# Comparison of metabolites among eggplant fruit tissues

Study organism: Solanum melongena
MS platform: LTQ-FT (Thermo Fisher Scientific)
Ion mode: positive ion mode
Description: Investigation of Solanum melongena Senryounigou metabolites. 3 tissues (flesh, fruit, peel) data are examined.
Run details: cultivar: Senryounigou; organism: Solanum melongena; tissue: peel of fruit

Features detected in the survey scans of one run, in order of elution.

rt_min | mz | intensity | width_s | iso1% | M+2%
1.07 | 810.801 | 4.2e2 | 18 | - | -
1.07 | 199.029 | 4.2e2 | 23 | - | -
1.07 | 117.589 | 3.5e2 | 48 | - | -
1.11 | 266.235 | 5.4e2 | 27 | - | -
1.11 | 188.013 | 2.9e2 | 18 | - | -
1.16 | 391.285 | 2.2e3 | 218 | - | -
1.16 | 469.354 | 1.4e3 | 23 | - | -
1.16 | 1119.779 | 1.2e3 | 80 | - | -
1.16 | 391.296 | 4.8e2 | 71 | - | -
1.16 | 551.373 | 3.8e2 | 27 | - | -
1.16 | 405.187 | 3.1e2 | 21 | - | -
1.21 | 1102.827 | 4.9e2 | 15 | - | -
1.26 | 198.186 | 7.4e2 | 60 | - | -
1.26 | 188.017 | 5.6e2 | 99 | - | -
1.26 | 810.307 | 3.0e2 | 18 | - | -
1.31 | 1120.698 | 6.6e2 | 18 | - | -
1.31 | 811.329 | 5.1e2 | 27 | - | -
1.36 | 379.028 | 4.0e2 | 59 | - | -
1.41 | 249.206 | 1.1e3 | 37 | - | -
1.41 | 608.273 | 9.6e2 | 53 | - | -
1.41 | 188.018 | 6.3e2 | 21 | - | -
1.41 | 1118.855 | 5.9e2 | 78 | - | -
1.41 | 540.927 | 5.0e2 | 31 | - | -
1.41 | 266.237 | 3.8e2 | 43 | - | -
1.41 | 117.589 | 3.4e2 | 28 | - | -
1.41 | 540.958 | 2.6e2 | 31 | - | -
1.46 | 376.019 | 1.3e3 | 55 | - | -
1.46 | 1146.717 | 5.9e2 | 81 | - | -
1.46 | 1146.848 | 5.1e2 | 81 | - | -
1.46 | 469.341 | 3.4e2 | 33 | - | -
1.46 | 1124.740 | 2.1e2 | 19 | - | -
1.56 | 810.290 | 3.2e2 | 90 | - | -
1.62 | 308.001 | 7.4e2 | 58 | - | -
1.62 | 391.273 | 5.5e2 | 109 | - | -
1.67 | 236.185 | 9.2e2 | 19 | - | -
1.67 | 304.649 | 5.0e2 | 66 | - | -
1.77 | 611.288 | 8.2e2 | 148 | - | -
1.77 | 189.014 | 3.4e2 | 35 | - | -
1.82 | 1120.698 | 6.4e2 | 32 | - | -
1.82 | 379.048 | 2.4e2 | 12 | - | -
1.87 | 324.207 | 5.7e2 | 49 | - | -
1.87 | 1120.820 | 4.8e2 | 15 | - | -
1.87 | 309.998 | 4.0e2 | 46 | - | -
1.87 | 377.023 | 3.5e2 | 34 | - | -
1.87 | 236.179 | 3.3e2 | 47 | - | -
1.87 | 1101.863 | 2.5e2 | 25 | - | -
1.92 | 812.419 | 5.3e2 | 41 | - | -
1.92 | 1119.903 | 4.1e2 | 25 | - | -
1.92 | 376.058 | 2.7e2 | 25 | - | -
1.97 | 304.641 | 7.1e2 | 16 | - | -
2.03 | 1121.734 | 8.6e2 | 47 | - | -
2.08 | 378.015 | 1.0e3 | 13 | - | -
2.08 | 570.828 | 4.4e2 | 44 | - | -
2.08 | 391.263 | 3.0e2 | 54 | - | -
2.19 | 236.185 | 8.2e2 | 22 | - | -
2.19 | 380.027 | 4.6e2 | 140 | - | -
2.19 | 1147.723 | 3.8e2 | 38 | - | -
2.19 | 235.169 | 2.8e2 | 50 | - | -
2.19 | 810.716 | 2.7e2 | 35 | - | -
2.25 | 551.374 | 4.4e2 | 147 | - | -
2.25 | 811.946 | 4.3e2 | 75 | - | -
2.25 | 190.014 | 2.5e2 | 29 | - | -
2.30 | 376.019 | 1.1e3 | 35 | - | -
2.30 | 810.897 | 9.7e2 | 38 | - | -
2.30 | 811.391 | 4.2e2 | 19 | - | -
2.30 | 391.296 | 4.0e2 | 160 | - | -
2.30 | 117.589 | 3.6e2 | 44 | - | -
2.35 | 236.184 | 9.6e2 | 22 | - | -
2.35 | 641.272 | 3.3e2 | 19 | - | -
2.35 | 188.014 | 2.8e2 | 37 | - | -
2.40 | 378.016 | 1.1e3 | 31 | - | -
2.40 | 249.206 | 1.0e3 | 57 | - | -
2.40 | 189.015 | 5.1e2 | 63 | - | -
2.45 | 304.641 | 8.7e2 | 212 | - | -
2.45 | 551.832 | 4.3e2 | 172 | - | -
2.45 | 811.881 | 3.9e2 | 59 | - | -
2.51 | 380.048 | 3.0e2 | 25 | - | -
2.56 | 198.185 | 6.4e2 | 41 | - | -
2.56 | 309.998 | 5.6e2 | 37 | - | -
2.56 | 266.228 | 2.2e2 | 34 | - | -
2.61 | 540.612 | 1.7e3 | 62 | - | -
2.61 | 608.776 | 6.4e2 | 31 | - | -
2.61 | 1361.265 | 5.0e2 | 63 | - | -
2.61 | 266.235 | 4.2e2 | 34 | - | -
2.61 | 540.928 | 4.1e2 | 48 | - | -
2.61 | 1119.556 | 3.9e2 | 69 | - | -
2.66 | 612.208 | 4.8e2 | 19 | - | -
2.66 | 810.809 | 4.7e2 | 119 | - | -
2.66 | 1120.842 | 3.0e2 | 28 | - | -
2.66 | 236.175 | 2.8e2 | 22 | - | -
2.71 | 381.036 | 1.0e3 | 137 | - | -
2.71 | 541.282 | 8.4e2 | 50 | - | -
2.71 | 1123.704 | 5.2e2 | 16 | - | -
2.71 | 551.340 | 3.8e2 | 75 | - | -
2.71 | 810.503 | 3.1e2 | 50 | - | -
2.71 | 266.236 | 2.8e2 | 28 | - | -
2.71 | 1103.611 | 2.7e2 | 34 | - | -
2.77 | 188.017 | 4.6e2 | 172 | - | -
2.77 | 379.030 | 3.6e2 | 122 | - | -
2.77 | 609.205 | 3.4e2 | 65 | - | -
